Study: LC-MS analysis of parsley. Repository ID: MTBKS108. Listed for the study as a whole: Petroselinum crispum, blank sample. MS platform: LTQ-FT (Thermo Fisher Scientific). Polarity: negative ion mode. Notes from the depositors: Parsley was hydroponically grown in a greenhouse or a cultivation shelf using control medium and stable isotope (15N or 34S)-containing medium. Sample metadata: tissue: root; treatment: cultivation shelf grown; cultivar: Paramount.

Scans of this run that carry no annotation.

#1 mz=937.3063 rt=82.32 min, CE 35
above 50% of base peak: m/z 799.3154,800.2613
4-15%: m/z 487.1560,607.2102,608.2003,624.3030
below 4%: m/z 367.1989,488.2036,505.2015,625.3257,626.4062

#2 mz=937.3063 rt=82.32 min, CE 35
above 50% of base peak: m/z 801.3906
15-50%: m/z 800.3339
4-15%: m/z 608.1870,609.1096,799.3055
below 4%: m/z 489.2063,607.2635,624.7110,625.6036,626.4184,775.3423

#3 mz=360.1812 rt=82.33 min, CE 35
above 50% of base peak: m/z 298.1966,341.2938
15-50%: m/z 330.2592,342.2831
4-15%: m/z 315.2732
below 4%: m/z 146.0582,203.1249,229.2826,270.2967,272.2736,316.2921,343.4026,344.1700

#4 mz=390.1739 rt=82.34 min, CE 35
above 50% of base peak: m/z 300.2548
15-50%: m/z 371.3102,372.3258
4-15%: m/z 373.2555,374.3530
below 4%: m/z 148.0243,185.1422,190.9221,217.0602,272.1740,328.2044,343.1190,344.4006,346.3778

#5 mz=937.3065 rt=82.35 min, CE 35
above 50% of base peak: m/z 799.2927
4-15%: m/z 487.2700,607.2916,624.2693
below 4%: m/z 367.1317,505.3077,625.3783

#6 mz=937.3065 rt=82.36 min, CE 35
above 50% of base peak: m/z 799.2884,800.2562
15-50%: m/z 607.1959
4-15%: m/z 487.1758,505.2643,608.1555,624.2642,625.2775
below 4%: m/z 367.1873,368.0327,461.2534,488.2832,506.2445,626.2800,817.3822

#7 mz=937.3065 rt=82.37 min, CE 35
above 50% of base peak: m/z 801.2890
15-50%: m/z 800.4033
4-15%: m/z 608.1840,609.1414,625.1982
below 4%: m/z 487.1818,488.1760,489.1723,505.2580,506.2935,607.1765,626.3715,627.4241,630.6746,663.2268,775.2861,799.3495,895.3930

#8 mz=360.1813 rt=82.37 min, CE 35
above 50% of base peak: m/z 298.2371,341.3192
15-50%: m/z 330.1784,342.3166
4-15%: m/z 254.2166,315.3268
below 4%: m/z 145.8706,203.1656,229.2600,272.2249,316.2869,343.2542,344.3467

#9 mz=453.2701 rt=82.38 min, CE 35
above 50% of base peak: m/z 407.3150
15-50%: m/z 255.2858
4-15%: m/z 256.3059,435.1941
below 4%: m/z 391.4035

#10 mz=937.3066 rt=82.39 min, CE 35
above 50% of base peak: m/z 799.2953
15-50%: m/z 607.1913
4-15%: m/z 367.2162,487.1595,505.2741,624.3497,625.3866
below 4%: m/z 461.3864,623.4634

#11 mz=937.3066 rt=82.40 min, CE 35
above 50% of base peak: m/z 799.2645,800.3892
15-50%: m/z 607.1841,608.2176
4-15%: m/z 367.1675,487.2407,488.3177,505.2894,506.3431,624.3076,625.3355,626.3067
below 4%: m/z 368.2494,461.1573,462.2699,623.4460,817.2104,868.1065

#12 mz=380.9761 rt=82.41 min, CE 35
above 50% of base peak: m/z 363.3151
15-50%: m/z 118.9246,168.9823,230.9508,300.3134,318.2484,336.3131,337.1740,362.1740
4-15%: m/z 281.0674,288.3411,293.2050,297.3454,309.2152,321.0670,335.1642,361.1245,365.9445

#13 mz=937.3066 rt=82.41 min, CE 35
above 50% of base peak: m/z 801.3716
15-50%: m/z 608.2231,800.2455
4-15%: m/z 367.1032,607.1416,609.2193,625.2136,626.2953
below 4%: m/z 368.1183,369.2479,460.1318,487.1013,488.1696,489.2783,507.4777,581.4473,627.2766,799.1553

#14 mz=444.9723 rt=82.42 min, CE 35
above 50% of base peak: m/z 381.1119
below 4%: m/z 389.4107

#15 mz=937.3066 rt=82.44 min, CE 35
above 50% of base peak: m/z 799.2578
15-50%: m/z 607.2045
4-15%: m/z 367.1400,487.1606,505.2997,624.2925,625.3022
below 4%: m/z 461.3008,623.2286,773.4002,867.7701

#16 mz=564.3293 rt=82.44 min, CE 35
above 50% of base peak: m/z 504.3013
4-15%: m/z 269.1333,270.0534
below 4%: m/z 279.3428,432.2944

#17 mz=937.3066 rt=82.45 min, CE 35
above 50% of base peak: m/z 800.3209
15-50%: m/z 607.1821,608.2524,625.3349,799.4435
4-15%: m/z 367.2399,368.2461,461.1658,487.3593,488.1979,505.2331,624.2687,626.3799
below 4%: m/z 293.1660,462.3015,506.2884,623.3795,630.4460

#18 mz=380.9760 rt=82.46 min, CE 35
above 50% of base peak: m/z 169.0366,231.1365
15-50%: m/z 118.9719,180.9838,237.0273,267.1509,335.2683,336.2923,337.2466,345.7740,361.2687,362.2288,363.3126,366.1099
4-15%: m/z 276.0074,289.3196,344.2065,348.1162

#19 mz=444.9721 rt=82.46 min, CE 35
above 50% of base peak: m/z 381.1039
below 4%: m/z 193.0925,316.3049,388.3316,401.2755,427.3696

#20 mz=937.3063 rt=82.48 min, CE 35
above 50% of base peak: m/z 607.1857,799.3271
15-50%: m/z 487.2195,505.2071,624.1357,625.3223
4-15%: m/z 367.1697,461.3600
below 4%: m/z 293.0802,580.3450,629.4592,661.2263,817.0362

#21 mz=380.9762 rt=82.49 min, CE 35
above 50% of base peak: m/z 118.8861,169.0452,363.3447
15-50%: m/z 181.1486,231.0105,281.0543,335.3075,336.3320,337.3649,341.1025,362.4283,366.3685
4-15%: m/z 197.0590,217.0521,301.2625,309.2483,320.9548,373.2119

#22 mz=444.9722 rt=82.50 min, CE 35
above 50% of base peak: m/z 381.0235
below 4%: m/z 389.4793

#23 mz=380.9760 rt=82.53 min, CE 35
above 50% of base peak: m/z 119.0041,168.9405,180.9409,230.9177,336.9781,363.2625
15-50%: m/z 321.0045,334.7998,343.9828,345.1996,350.1881,353.2367,362.3586
4-15%: m/z 317.0000,319.3393,348.3748,365.4398,368.9327

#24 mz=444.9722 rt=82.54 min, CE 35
above 50% of base peak: m/z 381.0354

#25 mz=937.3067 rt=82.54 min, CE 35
above 50% of base peak: m/z 799.2740
15-50%: m/z 607.1554
4-15%: m/z 367.1821,487.1025,505.1088,624.3146,625.3561,629.5251
below 4%: m/z 293.2885,461.2550,503.0008,580.2990,623.2975,630.5292,661.4122,679.2570,817.2446,867.8189

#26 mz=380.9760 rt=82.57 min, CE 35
above 50% of base peak: m/z 118.9475,169.0384,231.0471
15-50%: m/z 180.8168,337.2850,357.7291,362.8183
4-15%: m/z 170.0044,198.9374,216.9769,232.1169,300.3293,302.1659,316.0938,321.1891,336.2787,342.4227,345.1772

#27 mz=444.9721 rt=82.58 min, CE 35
above 50% of base peak: m/z 381.0711
below 4%: m/z 388.4172

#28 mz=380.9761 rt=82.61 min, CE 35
above 50% of base peak: m/z 118.9200,231.0214
15-50%: m/z 168.9602,336.8475,362.1801,363.3062
4-15%: m/z 199.2341,245.2655,253.1354,255.1784,267.8010,335.3300,344.0555,346.1118,352.0407
below 4%: m/z 294.2088,309.3348,331.0555

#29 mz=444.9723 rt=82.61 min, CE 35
above 50% of base peak: m/z 381.0081

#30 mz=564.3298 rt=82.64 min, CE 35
above 50% of base peak: m/z 504.3199
below 4%: m/z 279.2904

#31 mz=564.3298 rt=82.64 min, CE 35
above 50% of base peak: m/z 505.3433
15-50%: m/z 504.3327
below 4%: m/z 279.4300,280.4114

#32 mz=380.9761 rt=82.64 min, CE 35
above 50% of base peak: m/z 118.9086,168.9846,231.0518
15-50%: m/z 170.0724,180.9131,267.0543,361.3843,363.3084
4-15%: m/z 120.0160,199.2007,208.1988,249.0372,320.2003,325.3968,331.0029,353.1999,362.3582,366.1186

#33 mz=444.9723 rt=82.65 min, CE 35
above 50% of base peak: m/z 380.9984
below 4%: m/z 400.8622

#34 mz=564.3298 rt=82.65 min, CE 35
above 50% of base peak: m/z 506.3938
15-50%: m/z 505.4256
4-15%: m/z 504.2803

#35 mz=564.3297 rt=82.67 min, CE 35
above 50% of base peak: m/z 504.2656
below 4%: m/z 279.2396

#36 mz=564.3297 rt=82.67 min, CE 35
above 50% of base peak: m/z 505.3676
15-50%: m/z 504.5130
below 4%: m/z 279.3170,280.3298

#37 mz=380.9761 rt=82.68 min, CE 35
above 50% of base peak: m/z 118.9812,168.9944,230.9993
15-50%: m/z 223.1479,293.3250,331.2130
4-15%: m/z 209.1401,222.0859,253.0369,280.9656,305.1168,321.0821,336.0378,343.1953,344.1476,347.3459,348.2513,362.4236

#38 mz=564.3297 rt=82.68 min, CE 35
above 50% of base peak: m/z 506.4471
15-50%: m/z 505.6083
4-15%: m/z 504.3563
below 4%: m/z 520.1356,548.1512

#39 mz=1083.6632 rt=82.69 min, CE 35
above 50% of base peak: m/z 750.1119,888.6947,1039.5852,1065.5251
15-50%: m/z 609.3411,725.5624,780.6360,801.6854,851.5778,891.3779,937.3912,945.3239,1063.6531

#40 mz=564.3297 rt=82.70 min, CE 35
above 50% of base peak: m/z 504.3383
below 4%: m/z 279.2043

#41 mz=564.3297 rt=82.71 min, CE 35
above 50% of base peak: m/z 505.3795
15-50%: m/z 504.5101
below 4%: m/z 279.2248,280.3226

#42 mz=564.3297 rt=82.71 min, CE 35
above 50% of base peak: m/z 506.3571
15-50%: m/z 505.4555
4-15%: m/z 504.3936
below 4%: m/z 279.2631

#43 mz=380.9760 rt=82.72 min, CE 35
above 50% of base peak: m/z 118.9750,168.9468,230.8528,362.3501
15-50%: m/z 331.0861,363.2556
4-15%: m/z 121.1615,170.9405,239.2689,285.3505,300.0659,302.2433,335.2855,337.3618,347.1237,354.3405
below 4%: m/z 306.0207,338.2864

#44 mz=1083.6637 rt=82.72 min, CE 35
above 50% of base peak: m/z 920.6215,994.2775,1052.4475
15-50%: m/z 802.3348,810.2245,825.2944,963.3883,1008.6711,1065.6128

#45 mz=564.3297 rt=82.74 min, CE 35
above 50% of base peak: m/z 504.2994
below 4%: m/z 279.3154

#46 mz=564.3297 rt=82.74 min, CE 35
above 50% of base peak: m/z 505.3420
15-50%: m/z 504.3786
below 4%: m/z 280.2590

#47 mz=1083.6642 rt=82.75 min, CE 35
above 50% of base peak: m/z 752.7792,823.2826
15-50%: m/z 564.4224,724.4801,751.7521,963.6985,979.8118,994.1433,1063.4009
4-15%: m/z 907.0154,963.0599

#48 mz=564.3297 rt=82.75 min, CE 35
above 50% of base peak: m/z 506.3663
15-50%: m/z 505.5374
4-15%: m/z 504.3634
below 4%: m/z 280.2725

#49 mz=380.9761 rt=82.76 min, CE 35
above 50% of base peak: m/z 118.9919,169.0542,230.9374
15-50%: m/z 362.2743,363.1910
4-15%: m/z 288.1042,294.1149,300.3429,313.3388,321.1131,331.1569,351.9424
below 4%: m/z 160.9455,259.9444,318.1425,319.0584,336.2441,361.1336

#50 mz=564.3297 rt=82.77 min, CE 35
above 50% of base peak: m/z 504.3232
below 4%: m/z 279.2752

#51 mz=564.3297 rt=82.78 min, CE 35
above 50% of base peak: m/z 505.4573
15-50%: m/z 504.4998
below 4%: m/z 279.3854,280.4018

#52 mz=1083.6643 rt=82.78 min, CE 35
above 50% of base peak: m/z 563.1017,564.2562,757.3338,889.7474,949.3601
15-50%: m/z 471.2860,602.4220,994.2914,1023.5315
4-15%: m/z 861.9310

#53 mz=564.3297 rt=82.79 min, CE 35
above 50% of base peak: m/z 506.3552
15-50%: m/z 505.5836
4-15%: m/z 504.3242
below 4%: m/z 279.3209,280.3132

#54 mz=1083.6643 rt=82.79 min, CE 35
above 50% of base peak: m/z 564.3694,694.1335,920.3219,946.1053,1024.5851,1025.9486,1066.4854
15-50%: m/z 375.6706,470.2526,597.5356,622.4521,826.1184,896.5042

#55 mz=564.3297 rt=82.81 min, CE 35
above 50% of base peak: m/z 504.3304
below 4%: m/z 279.3756

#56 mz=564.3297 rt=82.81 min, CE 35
above 50% of base peak: m/z 505.3709
15-50%: m/z 504.3511
below 4%: m/z 279.3430,280.3442

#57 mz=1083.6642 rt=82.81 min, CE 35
above 50% of base peak: m/z 786.2436,1066.6320
15-50%: m/z 499.5605,796.2646,874.6315,1023.4095

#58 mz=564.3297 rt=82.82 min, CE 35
above 50% of base peak: m/z 506.3098
15-50%: m/z 505.5291
4-15%: m/z 504.3743

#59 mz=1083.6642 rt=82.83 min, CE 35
above 50% of base peak: m/z 459.3021,930.5135
15-50%: m/z 504.7733,556.3169,804.1958,936.1923,956.0693,1040.6895

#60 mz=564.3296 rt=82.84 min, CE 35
above 50% of base peak: m/z 504.3721
below 4%: m/z 279.2997

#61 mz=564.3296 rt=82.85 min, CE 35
above 50% of base peak: m/z 505.3618
15-50%: m/z 504.5090
below 4%: m/z 279.2396,280.3238

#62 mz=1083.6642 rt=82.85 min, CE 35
above 50% of base peak: m/z 1066.5505
15-50%: m/z 751.7954,840.3077
4-15%: m/z 504.1699,564.3617,889.2618,1062.9379

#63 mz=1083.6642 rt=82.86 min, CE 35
above 50% of base peak: m/z 636.4407,741.7213,825.0292,1014.1427
15-50%: m/z 565.0999,919.6726,1051.6827

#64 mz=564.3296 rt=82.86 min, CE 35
above 50% of base peak: m/z 506.3578
15-50%: m/z 505.4926
4-15%: m/z 504.3238
below 4%: m/z 281.2300

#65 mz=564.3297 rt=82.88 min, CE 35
above 50% of base peak: m/z 504.3464
below 4%: m/z 279.3392

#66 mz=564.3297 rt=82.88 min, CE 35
above 50% of base peak: m/z 505.3480
15-50%: m/z 504.5485
below 4%: m/z 279.4023,280.2664

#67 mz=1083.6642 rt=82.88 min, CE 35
above 50% of base peak: m/z 752.6404,794.3079,1065.3734
15-50%: m/z 631.1335,859.7249,921.4579,1003.2209,1066.3832
4-15%: m/z 563.1167

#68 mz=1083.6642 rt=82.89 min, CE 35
above 50% of base peak: m/z 499.0782,647.2215,709.7302,878.1609,1010.1025,1069.3994
15-50%: m/z 428.8912,441.7573,504.2196,564.5232,596.3132,762.0519,826.6130,991.3341,1029.8759,1070.0382
4-15%: m/z 750.7723,1066.4521

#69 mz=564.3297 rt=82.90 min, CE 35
above 50% of base peak: m/z 506.3638
15-50%: m/z 505.5769
4-15%: m/z 504.2972
below 4%: m/z 280.2836

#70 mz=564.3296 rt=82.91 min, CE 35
above 50% of base peak: m/z 504.3181
below 4%: m/z 279.3626

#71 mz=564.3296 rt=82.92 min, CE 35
above 50% of base peak: m/z 505.3434
15-50%: m/z 504.4222
below 4%: m/z 279.5016,280.3854

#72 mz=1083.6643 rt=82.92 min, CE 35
above 50% of base peak: m/z 822.8197
15-50%: m/z 561.0288
4-15%: m/z 311.2216,680.3705,759.4722,1012.3204

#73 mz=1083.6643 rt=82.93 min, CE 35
above 50% of base peak: m/z 579.5704,721.4662,826.4233
15-50%: m/z 808.5681
4-15%: m/z 619.5658,668.0219,888.3136,1008.3539

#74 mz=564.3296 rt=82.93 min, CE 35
above 50% of base peak: m/z 506.3518
15-50%: m/z 505.5803
4-15%: m/z 504.3312
